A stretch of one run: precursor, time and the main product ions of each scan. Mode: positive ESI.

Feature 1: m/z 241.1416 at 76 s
| mz | RelativeIntensity |
| :-: | :-: |
| 95.0489 | 6 |
| 97.0651 | 5 |
| 97.1049 | 4 |
| 99.0440 | 13 |
| 107.0854 | 4 |
| 109.0649 | 6 |
| 120.8407 | 5 |
| 139.0756 | 4 |
| 163.0753 | 4 |
| 167.0703 | 5 |
| 181.0855 | 13 |
| 223.0949 | 8 |
| 223.1331 | 7 |
| 241.1403 | 100 |

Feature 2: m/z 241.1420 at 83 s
| mz | RelativeIntensity |
| :-: | :-: |
| 81.0699 | 9 |
| 95.0488 | 8 |
| 95.0855 | 10 |
| 97.0285 | 6 |
| 99.0439 | 17 |
| 123.0797 | 9 |
| 135.0807 | 7 |
| 165.0911 | 10 |
| 167.0701 | 10 |
| 177.0911 | 10 |
| 181.0490 | 6 |
| 181.0854 | 23 |
| 185.0474 | 7 |
| 195.1013 | 9 |
| 223.0950 | 19 |
| 241.1405 | 100 |

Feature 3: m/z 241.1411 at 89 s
| mz | RelativeIntensity |
| :-: | :-: |
| 97.0648 | 4 |
| 98.9050 | 4 |
| 99.0439 | 9 |
| 107.0854 | 5 |
| 109.0643 | 4 |
| 121.1008 | 5 |
| 123.0799 | 7 |
| 135.0800 | 4 |
| 137.0375 | 4 |
| 159.0286 | 4 |
| 165.0901 | 4 |
| 181.0856 | 11 |
| 183.1011 | 7 |
| 191.2415 | 4 |
| 195.1019 | 5 |
| 223.0950 | 14 |
| 223.1320 | 6 |
| 223.1697 | 4 |
| 230.7757 | 4 |
| 241.1409 | 100 |

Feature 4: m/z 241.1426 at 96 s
| mz | RelativeIntensity |
| :-: | :-: |
| 85.0747 | 4 |
| 95.0491 | 12 |
| 97.0648 | 7 |
| 99.0440 | 12 |
| 107.0856 | 5 |
| 109.0650 | 9 |
| 111.0441 | 6 |
| 111.0802 | 5 |
| 121.0639 | 6 |
| 123.0802 | 7 |
| 135.0803 | 7 |
| 137.0954 | 5 |
| 163.0750 | 6 |
| 163.1120 | 6 |
| 177.0907 | 7 |
| 181.0857 | 16 |
| 183.1013 | 7 |
| 195.1008 | 6 |
| 205.1228 | 6 |
| 223.0955 | 15 |
| 223.1320 | 7 |
| 241.1409 | 100 |

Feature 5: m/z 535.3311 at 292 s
| mz | RelativeIntensity |
| :-: | :-: |
| 81.0698 | 7 |
| 87.0440 | 5 |
| 93.0696 | 6 |
| 95.0489 | 5 |
| 95.0853 | 5 |
| 107.0257 | 8 |
| 125.0960 | 8 |
| 131.0865 | 6 |
| 149.0961 | 6 |
| 151.0518 | 13 |
| 191.1051 | 6 |
| 333.2058 | 7 |
| 335.1806 | 7 |
| 393.2228 | 12 |
| 517.3129 | 9 |
| 535.3237 | 100 |

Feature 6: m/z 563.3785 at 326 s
| mz | RelativeIntensity |
| :-: | :-: |
| 81.0701 | 59 |
| 89.0601 | 49 |
| 93.0696 | 69 |
| 99.0437 | 47 |
| 102.0676 | 52 |
| 107.0852 | 77 |
| 109.1008 | 47 |
| 125.0958 | 61 |
| 133.1009 | 49 |
| 137.0971 | 40 |
| 159.1170 | 50 |
| 179.0021 | 60 |
| 197.0121 | 90 |
| 267.0538 | 57 |
| 354.2826 | 47 |
| 371.0803 | 99 |
| 403.2494 | 51 |
| 435.4682 | 51 |
| 447.2714 | 100 |
| 530.3292 | 53 |

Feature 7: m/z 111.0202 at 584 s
| mz | RelativeIntensity |
| :-: | :-: |
| 78.9989 | 3 |
| 88.0042 | 100 |
| 97.0095 | 34 |

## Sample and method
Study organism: Homo sapiens
Instrument: Q Exactive
Material: surface swab
Setting: house
Extract: ethanol
Data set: Homechem LCMS data
Keywords: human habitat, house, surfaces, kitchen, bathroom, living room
